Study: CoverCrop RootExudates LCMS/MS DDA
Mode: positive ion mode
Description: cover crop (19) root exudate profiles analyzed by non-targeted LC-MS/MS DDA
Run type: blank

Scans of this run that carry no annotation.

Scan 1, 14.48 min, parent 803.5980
295.244,0.028 | 345.136,0.050 | 397.200,0.033 | 533.376,0.028 | 591.356,0.054 | 637.565,0.030 | 700.195,0.038 | 714.986,0.030 | 763.606,0.035 | 803.609,1.000

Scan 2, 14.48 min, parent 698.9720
117.094,0.595 | 165.086,0.541 | 231.156,0.568 | 268.272,0.784 | 326.215,0.487 | 376.733,1.000 | 401.121,0.541 | 432.424,0.568 | 510.458,0.649 | 517.396,0.568 | 529.418,0.595 | 537.315,0.487 | 638.624,0.513 | 672.364,0.757 | 681.665,0.702

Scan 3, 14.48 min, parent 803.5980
198.122,0.030 | 740.479,0.034 | 803.595,1.000

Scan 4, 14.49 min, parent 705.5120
75.025,0.300 | 211.101,0.767 | 253.149,0.383 | 364.104,0.317 | 399.924,0.317 | 433.287,0.583 | 505.345,0.317 | 607.390,0.350 | 661.583,1.000 | 672.049,0.333 | 677.459,0.317 | 688.526,0.333

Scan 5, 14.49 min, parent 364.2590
150.084,0.767 | 177.084,0.600 | 222.136,0.767 | 243.137,0.700 | 249.119,0.667 | 264.183,0.733 | 291.126,0.900 | 324.271,0.700 | 324.987,0.600 | 347.188,1.000

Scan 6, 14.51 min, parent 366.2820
101.078,0.500 | 125.027,0.569 | 135.125,0.500 | 165.088,0.455 | 171.110,1.000 | 177.125,0.523 | 179.099,0.409 | 205.076,0.409 | 221.107,0.409 | 235.139,1.000 | 248.996,0.455 | 265.138,0.932 | 279.129,0.477 | 280.200,0.477 | 293.116,0.864 | 307.147,0.477 | 320.134,0.432 | 324.982,0.409 | 334.168,0.409 | 364.228,0.409

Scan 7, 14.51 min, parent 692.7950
263.170,0.123 | 373.273,0.108 | 478.439,0.143 | 523.993,0.172 | 527.401,0.099 | 546.183,0.138 | 609.362,0.094 | 636.521,0.123 | 653.372,0.197 | 692.794,1.000

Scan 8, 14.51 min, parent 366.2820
147.117,0.330 | 149.141,0.357 | 165.087,0.191 | 203.083,0.156 | 218.081,0.183 | 219.098,0.156 | 285.098,0.165 | 303.053,0.174 | 321.166,0.209 | 326.979,0.278 | 348.188,0.156 | 360.297,0.217 | 366.286,1.000

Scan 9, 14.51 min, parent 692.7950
101.070,0.690 | 239.135,0.828 | 255.211,0.621 | 409.291,0.655 | 444.721,0.724 | 449.296,0.621 | 533.383,0.621 | 649.395,0.621 | 653.357,1.000

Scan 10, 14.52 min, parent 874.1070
469.143,0.017 | 513.591,0.033 | 541.900,0.015 | 795.787,0.033 | 846.623,0.014 | 874.099,1.000

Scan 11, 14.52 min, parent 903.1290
197.019,0.055 | 468.405,0.058 | 665.325,0.066 | 745.521,0.050 | 875.267,0.077 | 903.120,1.000

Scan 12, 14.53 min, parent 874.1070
283.268,0.041 | 385.206,0.022 | 420.185,0.019 | 463.299,0.017 | 563.362,0.023 | 699.623,0.040 | 702.200,0.017 | 704.428,0.018 | 792.938,0.018 | 796.015,0.017 | 797.822,0.019 | 811.450,0.024 | 811.596,0.022 | 856.864,0.020 | 874.100,1.000
